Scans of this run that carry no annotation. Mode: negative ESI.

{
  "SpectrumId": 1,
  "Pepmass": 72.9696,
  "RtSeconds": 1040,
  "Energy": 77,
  "mzs": [54.1910, 55.0263, 57.5517, 58.5026, 61.9043, 62.3268, 64.6379, 64.8064, 64.8832, 70.1133],
  "intensities": [79, 80, 81, 84, 80, 100, 96, 91, 80, 84]
}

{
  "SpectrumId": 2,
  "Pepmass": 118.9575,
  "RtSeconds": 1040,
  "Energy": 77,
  "mzs": [60.9929, 61.9963, 62.9972, 68.0537, 74.0247, 74.9677, 78.9589, 92.0683, 97.9835, 100.9256],
  "intensities": [100, 8, 9, 4, 6, 8, 48, 4, 10, 5]
}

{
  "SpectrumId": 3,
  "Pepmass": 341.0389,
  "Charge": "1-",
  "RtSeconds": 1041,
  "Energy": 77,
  "mzs": [56.0432, 59.9851, 71.0141, 78.9589, 92.0691, 184.0011],
  "intensities": [27, 41, 35, 58, 61, 100]
}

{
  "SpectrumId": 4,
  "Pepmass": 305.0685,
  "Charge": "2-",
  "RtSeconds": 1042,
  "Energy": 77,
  "mzs": [58.0296, 74.0247, 92.0656, 97.0404, 99.0563, 114.9361, 116.9345, 128.0351, 143.0459, 179.0456],
  "intensities": [18, 43, 12, 16, 39, 30, 28, 97, 100, 17]
}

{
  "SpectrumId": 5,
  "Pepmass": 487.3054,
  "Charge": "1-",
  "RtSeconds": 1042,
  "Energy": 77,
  "mzs": [50.9858, 143.1224, 173.9595, 367.7604],
  "intensities": [73, 100, 98, 99]
}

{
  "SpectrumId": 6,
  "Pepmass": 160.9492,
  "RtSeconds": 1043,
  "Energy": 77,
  "mzs": [60.9929, 72.9696, 95.9855, 116.9594],
  "intensities": [100, 22, 8, 3]
}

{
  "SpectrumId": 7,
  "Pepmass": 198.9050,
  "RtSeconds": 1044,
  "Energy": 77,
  "mzs": [59.9851, 60.9929, 72.9695, 78.9589, 95.9855, 116.9342, 154.9153, 198.9047],
  "intensities": [34, 100, 6, 9, 2, 12, 2, 4]
}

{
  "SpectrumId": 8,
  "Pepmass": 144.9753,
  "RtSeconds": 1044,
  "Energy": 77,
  "mzs": [56.9955, 60.9929, 92.0666, 99.9253, 100.9258, 101.0605, 102.0639],
  "intensities": [18, 9, 2, 8, 2, 100, 6]
}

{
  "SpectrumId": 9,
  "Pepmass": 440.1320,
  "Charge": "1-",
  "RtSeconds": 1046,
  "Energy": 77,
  "mzs": [59.9851, 66.0097, 78.9590, 95.9855, 139.1856, 153.0371, 183.8787, 236.8611, 238.8590, 291.9879],
  "intensities": [100, 17, 51, 17, 15, 18, 16, 36, 54, 15]
}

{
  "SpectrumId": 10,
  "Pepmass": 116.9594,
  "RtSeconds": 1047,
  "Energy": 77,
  "mzs": [60.9929, 72.9696, 95.9855, 99.9256],
  "intensities": [100, 20, 6, 4]
}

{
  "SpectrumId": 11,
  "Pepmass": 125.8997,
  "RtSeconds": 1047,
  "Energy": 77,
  "mzs": [100.1077, 125.8996],
  "intensities": [1, 100]
}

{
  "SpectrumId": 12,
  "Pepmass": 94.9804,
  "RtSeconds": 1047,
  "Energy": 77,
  "mzs": [59.9671, 75.9621, 76.9699, 77.9695, 94.9804],
  "intensities": [4, 5, 100, 5, 33]
}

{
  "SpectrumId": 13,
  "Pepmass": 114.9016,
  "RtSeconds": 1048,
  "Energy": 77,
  "mzs": [60.0089, 71.0138, 96.9274, 97.9311, 114.9015],
  "intensities": [2, 2, 1, 1, 100]
}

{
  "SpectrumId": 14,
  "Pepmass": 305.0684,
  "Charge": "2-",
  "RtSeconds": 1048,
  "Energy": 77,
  "mzs": [59.9851, 74.0246, 87.0562, 99.0562, 114.9361, 116.9343, 128.0350, 143.0460, 205.8668, 214.8324],
  "intensities": [21, 35, 18, 26, 100, 74, 85, 89, 40, 23]
}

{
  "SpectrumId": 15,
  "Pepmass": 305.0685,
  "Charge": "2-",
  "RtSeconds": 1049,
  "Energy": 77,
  "mzs": [59.9851, 74.0246, 92.0682, 99.0561, 114.9360, 116.9341, 128.0351, 143.0461, 205.8675, 214.8317],
  "intensities": [13, 30, 18, 24, 100, 63, 61, 71, 30, 17]
}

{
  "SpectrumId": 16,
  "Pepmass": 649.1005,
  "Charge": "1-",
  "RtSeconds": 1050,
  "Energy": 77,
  "mzs": [92.0675, 128.0351, 183.0167, 193.8923, 209.0329, 252.0384, 371.4368, 492.1167, 591.5045],
  "intensities": [100, 28, 21, 19, 23, 33, 20, 20, 21]
}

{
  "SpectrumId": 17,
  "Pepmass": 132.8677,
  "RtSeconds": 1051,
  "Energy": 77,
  "mzs": [71.0055, 71.0137, 115.0038, 118.0739, 132.8676],
  "intensities": [1, 2, 3, 1, 100]
}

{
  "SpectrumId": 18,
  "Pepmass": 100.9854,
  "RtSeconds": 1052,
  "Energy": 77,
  "mzs": [56.9955, 60.9929, 80.0118],
  "intensities": [100, 78, 7]
}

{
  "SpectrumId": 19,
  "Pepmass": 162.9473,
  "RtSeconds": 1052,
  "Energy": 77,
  "mzs": [60.9929, 61.9963, 62.9972, 66.0096, 72.9696, 74.9677, 92.0691, 95.9855, 97.9836, 118.9574],
  "intensities": [100, 11, 7, 7, 5, 16, 3, 3, 9, 4]
}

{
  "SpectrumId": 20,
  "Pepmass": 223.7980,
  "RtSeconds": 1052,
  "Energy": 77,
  "mzs": [59.9850, 78.9589, 81.0343, 83.0500, 92.0650, 123.9018, 124.9053, 125.8995, 134.8652, 223.7972],
  "intensities": [5, 4, 2, 6, 2, 100, 2, 96, 5, 6]
}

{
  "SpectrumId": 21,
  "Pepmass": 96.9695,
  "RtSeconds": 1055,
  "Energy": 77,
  "mzs": [60.9928, 77.9695, 78.9589, 96.9694],
  "intensities": [2, 5, 100, 6]
}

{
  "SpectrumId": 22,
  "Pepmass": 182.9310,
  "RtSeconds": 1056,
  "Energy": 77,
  "mzs": [56.9955, 59.9851, 60.9929, 72.9692, 78.9588, 80.9165, 90.9235, 138.9408, 156.9511, 182.9308],
  "intensities": [23, 100, 64, 5, 5, 6, 4, 12, 10, 12]
}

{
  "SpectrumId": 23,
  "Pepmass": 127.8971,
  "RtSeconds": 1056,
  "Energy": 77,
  "mzs": [63.9961, 66.0538, 69.0216, 77.0509, 85.0296, 104.0156, 127.8971],
  "intensities": [2, 1, 2, 2, 1, 2, 100]
}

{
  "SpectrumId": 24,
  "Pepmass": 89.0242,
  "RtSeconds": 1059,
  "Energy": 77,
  "mzs": [52.3697, 67.6805, 68.6305, 71.0136, 82.5335, 85.5163, 87.0090, 89.0242],
  "intensities": [2, 2, 2, 5, 2, 2, 2, 100]
}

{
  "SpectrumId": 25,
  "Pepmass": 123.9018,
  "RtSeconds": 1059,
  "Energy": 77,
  "mzs": [79.9575, 82.0832, 123.9018],
  "intensities": [1, 1, 100]
}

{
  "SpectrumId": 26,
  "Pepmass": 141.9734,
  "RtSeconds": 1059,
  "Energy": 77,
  "mzs": [59.3716, 59.9850, 60.9929, 65.2420, 80.8031, 89.0428, 90.6639],
  "intensities": [22, 23, 100, 29, 27, 31, 25]
}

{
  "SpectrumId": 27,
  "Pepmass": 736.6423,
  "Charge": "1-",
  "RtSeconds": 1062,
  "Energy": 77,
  "mzs": [59.9850, 60.9931, 72.9694, 95.9852, 236.8602, 254.8695, 272.1134, 374.7722, 418.6579, 445.0476],
  "intensities": [100, 9, 18, 8, 74, 9, 6, 19, 9, 7]
}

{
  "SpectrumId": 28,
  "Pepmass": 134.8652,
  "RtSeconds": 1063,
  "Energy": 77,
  "mzs": [78.9588, 92.0670, 134.8651],
  "intensities": [3, 1, 100]
}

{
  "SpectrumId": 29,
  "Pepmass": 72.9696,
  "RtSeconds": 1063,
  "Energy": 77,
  "mzs": [63.5707, 65.5414],
  "intensities": [100, 85]
}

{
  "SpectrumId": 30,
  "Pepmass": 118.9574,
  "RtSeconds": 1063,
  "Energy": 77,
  "mzs": [60.9929, 61.9964, 62.9972, 72.9696, 74.9677, 97.9837],
  "intensities": [100, 11, 8, 3, 13, 8]
}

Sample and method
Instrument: Thermo Q Exactive Orbitrap
Sample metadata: method: MS/MS negative mode; run type: pooled QC; material: Cultured cells; chromatography: HILIC; SeQuant ZIC-pHILIC (150 x 4.2 mm, 5 um)
Project: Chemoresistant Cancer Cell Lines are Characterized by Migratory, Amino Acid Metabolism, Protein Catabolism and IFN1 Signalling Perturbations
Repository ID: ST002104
